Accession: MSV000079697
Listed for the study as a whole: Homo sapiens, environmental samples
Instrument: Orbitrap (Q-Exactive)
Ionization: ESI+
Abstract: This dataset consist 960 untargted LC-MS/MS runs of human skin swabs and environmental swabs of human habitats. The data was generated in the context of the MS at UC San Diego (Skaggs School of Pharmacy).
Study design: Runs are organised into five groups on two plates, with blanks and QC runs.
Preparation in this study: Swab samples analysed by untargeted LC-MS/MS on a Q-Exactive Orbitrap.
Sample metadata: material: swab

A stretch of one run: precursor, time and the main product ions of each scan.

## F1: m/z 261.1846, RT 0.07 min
(88.0228 43) / (116.0542 59) / (125.1347 39) / (149.0252 396) / (205.1237 69) / (261.1843 999)

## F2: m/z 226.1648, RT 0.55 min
(113.9638 265) / (121.0649 80) / (131.9742 138) / (149.0596 172) / (158.9737 84) / (167.0701 999) / (168.0735 90) / (177.0544 355) / (204.9792 75) / (209.0787 113)

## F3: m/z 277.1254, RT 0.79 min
(86.0614 109) / (87.0453 123) / (89.0611 68) / (149.0252 181) / (215.0595 31) / (236.1489 201) / (259.0901 50) / (259.1150 999) / (260.1181 138) / (277.1255 856)

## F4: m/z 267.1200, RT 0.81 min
(91.0555 377) / (167.0713 140) / (203.0022 150) / (206.1570 317) / (209.0817 999) / (216.8943 279) / (226.0192 196) / (244.8858 464) / (245.0110 384) / (251.0936 230)

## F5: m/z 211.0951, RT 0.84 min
(125.0599 129) / (149.0597 187) / (151.0387 113) / (165.0545 67) / (167.0701 999) / (168.0739 136) / (181.0859 84) / (189.0461 92) / (193.0881 51) / (211.0940 418)

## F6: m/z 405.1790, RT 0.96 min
(167.0701 112) / (199.0639 310) / (217.0745 539) / (227.0586 140) / (227.0914 124) / (235.0854 79) / (245.0694 999) / (246.0729 116) / (263.0799 167) / (359.1732 110)

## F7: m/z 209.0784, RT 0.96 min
(95.0506 186) / (109.0663 208) / (118.0466 260) / (125.0962 234) / (149.0596 440) / (167.0724 363) / (177.0572 181) / (191.0725 163) / (203.9412 168) / (209.0818 999)

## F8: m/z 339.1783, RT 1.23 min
(100.0517 24) / (138.0173 18) / (140.0699 26) / (181.0833 999) / (182.0895 101) / (325.7554 21)

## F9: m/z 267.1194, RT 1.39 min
(91.0558 500) / (99.0455 471) / (199.0309 670) / (207.1011 362) / (209.0153 546) / (209.0782 999) / (227.0254 367) / (244.8891 551) / (245.0140 375) / (251.1301 577)

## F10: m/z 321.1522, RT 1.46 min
(86.0614 60) / (87.0455 72) / (89.0611 39) / (185.0418 47) / (241.1472 38) / (280.1752 178) / (303.1082 52) / (303.1410 999) / (304.1450 167) / (321.1523 649)

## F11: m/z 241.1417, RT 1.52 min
(95.0496 142) / (99.0445 190) / (107.0859 103) / (109.0651 119) / (123.0804 116) / (143.0103 108) / (181.0856 102) / (194.9435 105) / (207.1377 118) / (241.1446 999)

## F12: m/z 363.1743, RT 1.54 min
(140.0698 31) / (303.0932 36) / (303.1085 49) / (303.1410 999) / (304.1447 147) / (305.1510 22)

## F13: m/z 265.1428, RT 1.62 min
(119.0857 550) / (135.0804 843) / (159.1166 480) / (161.0959 539) / (175.0752 999) / (175.1114 493) / (187.1116 624) / (201.1272 544) / (203.1065 666) / (247.1325 739)

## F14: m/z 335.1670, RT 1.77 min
(303.1410 999) / (304.1443 177) / (305.1464 21) / (335.1672 458)

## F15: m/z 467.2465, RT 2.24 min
(123.0454 30) / (137.0614 29) / (140.0697 28) / (151.0410 74) / (184.0753 23) / (303.0858 74) / (435.1348 25) / (435.2194 999) / (436.2233 282) / (437.2350 33)

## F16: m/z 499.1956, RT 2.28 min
(89.0601 35) / (137.0596 322) / (138.0648 21) / (140.0681 66) / (181.0516 22) / (211.0781 24) / (271.0959 160) / (272.1002 35) / (456.2784 52) / (499.1901 999)

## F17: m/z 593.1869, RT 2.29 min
(89.0609 21) / (123.0456 21) / (189.0519 95) / (205.0499 21) / (233.0420 48) / (250.0807 110) / (251.0882 114) / (309.1306 49) / (365.0839 76) / (593.1815 999)

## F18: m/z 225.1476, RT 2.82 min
(99.0444 332) / (107.0858 157) / (109.1015 168) / (123.0820 184) / (137.0960 262) / (149.0960 246) / (167.1066 223) / (207.1377 839) / (208.1414 147) / (225.1461 999)

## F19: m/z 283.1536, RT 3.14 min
(99.0444 962) / (107.0494 999) / (109.0650 417) / (163.1116 433) / (183.1015 669) / (205.1254 444) / (223.1325 685) / (247.1325 545) / (265.1429 939) / (283.1564 673)

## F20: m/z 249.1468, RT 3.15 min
(85.0654 142) / (93.0703 115) / (99.0444 120) / (105.0702 123) / (109.0650 119) / (131.0855 124) / (145.1010 143) / (189.1273 106) / (191.1060 126) / (249.1500 999)

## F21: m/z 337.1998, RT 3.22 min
(81.0704 41) / (91.0547 61) / (95.0505 51) / (95.0860 53) / (99.0444 55) / (109.0650 57) / (109.1014 45) / (135.0821 48) / (279.1562 68) / (337.1977 999)

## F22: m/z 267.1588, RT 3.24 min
(81.0704 241) / (95.0860 256) / (99.0444 434) / (107.0858 243) / (109.0650 254) / (119.0857 244) / (123.0805 293) / (209.1166 297) / (249.1483 349) / (267.1572 999)

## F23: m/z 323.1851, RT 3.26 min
(99.0457 402) / (107.0508 656) / (109.0665 275) / (123.0822 257) / (131.0511 311) / (135.0824 254) / (163.1142 307) / (249.1506 433) / (285.0148 590) / (323.1888 999)

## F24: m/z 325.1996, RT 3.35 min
(93.0704 470) / (97.0652 462) / (99.0444 999) / (107.0858 597) / (109.0650 615) / (119.0858 460) / (123.0806 643) / (125.0962 589) / (127.1117 627) / (133.1013 443)

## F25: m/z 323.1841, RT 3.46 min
(83.0497 237) / (95.0860 219) / (99.0456 356) / (107.0859 239) / (109.0652 262) / (123.0807 261) / (135.0804 326) / (153.0930 218) / (305.1791 219) / (323.1819 999)

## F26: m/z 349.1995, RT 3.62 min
(99.0445 70) / (101.0601 61) / (107.0859 53) / (123.0805 52) / (125.0961 55) / (175.0726 54) / (183.1014 58) / (233.1146 72) / (333.2107 57) / (349.1983 999)

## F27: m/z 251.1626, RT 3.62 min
(85.0653 99) / (93.0703 175) / (123.0805 124) / (125.0961 89) / (133.1012 166) / (151.1116 115) / (169.1221 174) / (175.1116 75) / (233.1530 119) / (251.1619 999)

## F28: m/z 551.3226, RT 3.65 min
(89.0603 67) / (137.0597 72) / (140.0684 69) / (184.0732 70) / (249.1461 56) / (335.1828 60) / (435.2321 84) / (493.2762 83) / (533.3101 74) / (551.3205 999)

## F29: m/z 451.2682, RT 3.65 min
(251.1247 52) / (309.1667 51) / (335.1823 423) / (336.1858 100) / (349.1979 32) / (377.1926 60) / (393.2242 161) / (394.2278 43) / (433.2574 60) / (451.2674 999)

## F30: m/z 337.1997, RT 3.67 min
(81.0704 55) / (91.0547 60) / (95.0860 66) / (107.0858 62) / (126.0527 79) / (212.2008 52) / (234.1864 68) / (279.2403 77) / (319.1939 48) / (337.1982 999)
